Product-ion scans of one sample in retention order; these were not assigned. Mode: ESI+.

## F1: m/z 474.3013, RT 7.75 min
over 20%: 109.064 125.094 129.062 185.118 189.123 191.029 210.107 245.195 305.153 311.294 419.383 420.226 463.347 463.816 471.335 471.829 472.231 472.341

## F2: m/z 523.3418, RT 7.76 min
over 20%: 89.059 102.064 103.071 108.100 115.110 184.885 211.092 228.132 278.945 309.280 311.209 315.288 395.255 449.373 471.404 503.305 507.425 521.347

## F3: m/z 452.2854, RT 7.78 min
over 20%: 167.068 179.105 264.818 270.241 357.334 393.305 395.672 450.270 | 5 to 20%: 143.108 168.171 309.146 315.294

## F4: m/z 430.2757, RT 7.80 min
over 20%: 162.017 163.015 284.816 385.861 413.257 413.340 421.272 428.274 | 5 to 20%: 387.723

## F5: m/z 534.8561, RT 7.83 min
over 20%: 99.079 115.074 117.091 157.122 175.132 215.164 233.173 291.216 331.248 | 5 to 20%: 81.030 158.126 206.137 234.180 273.205 322.225 353.228 371.240 429.285

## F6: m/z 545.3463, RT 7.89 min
over 20%: 115.074 117.091 157.120 206.137 | 5 to 20%: 101.096 109.031 223.177 264.182 294.720 302.851 309.275 312.286 322.226 385.906 411.270 450.885 542.887 543.413

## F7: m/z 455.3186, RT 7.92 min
over 20%: 200.866 211.006 255.226 273.189 358.208 361.703 373.183 375.344 436.367 452.953 453.351 | 5 to 20%: 286.225 346.011 419.332 425.437

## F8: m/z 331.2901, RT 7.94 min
over 20%: 99.067 117.068 131.085 140.151 149.130 190.900 288.864 313.298 314.267 326.879 329.369

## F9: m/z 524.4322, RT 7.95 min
over 20%: 507.423 508.429 | 5 to 20%: 97.098 133.084 158.959 177.114 221.136 283.172 291.189 301.204 310.298 311.298 329.028 438.748 498.238 498.487 503.681 522.834

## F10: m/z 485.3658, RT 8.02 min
over 20%: 483.364 | 5 to 20%: 157.128 199.061 256.228 277.872 283.173 295.192 324.817 363.134 413.323 424.177 424.225 424.356 447.371 449.348 455.324 464.282 470.747

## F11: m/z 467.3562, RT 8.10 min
over 20%: 101.062 159.114 215.981 273.003 279.156 296.925 300.080 360.828 363.058 418.872 442.332 451.338 458.924 464.369 465.305 | 5 to 20%: 424.328 461.948

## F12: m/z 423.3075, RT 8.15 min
over 20%: 164.897 181.066 213.166 215.172 242.850 280.101 284.798 308.864 310.204 346.784 359.212 367.235 377.216 378.213 395.231 406.294 | 5 to 20%: 164.179 176.842

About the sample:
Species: Homo sapiens
MS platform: maXis
Study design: Skin swabs from healthy women were analysed by LC-MS/MS to study chemical changes on facial skin relevant to a beauty product. Samples come from several skin sites (A and B series, sites 01-03) across panelists and plates, with blanks and a reference personal care product.
Extract: ethanol-water 1:1
Clinical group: healthy
Method: C18 reverse phase, ESI positive, maXis
Material: facial skin swab
Data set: Shiseido skin samples
Keywords: skin, beauty products
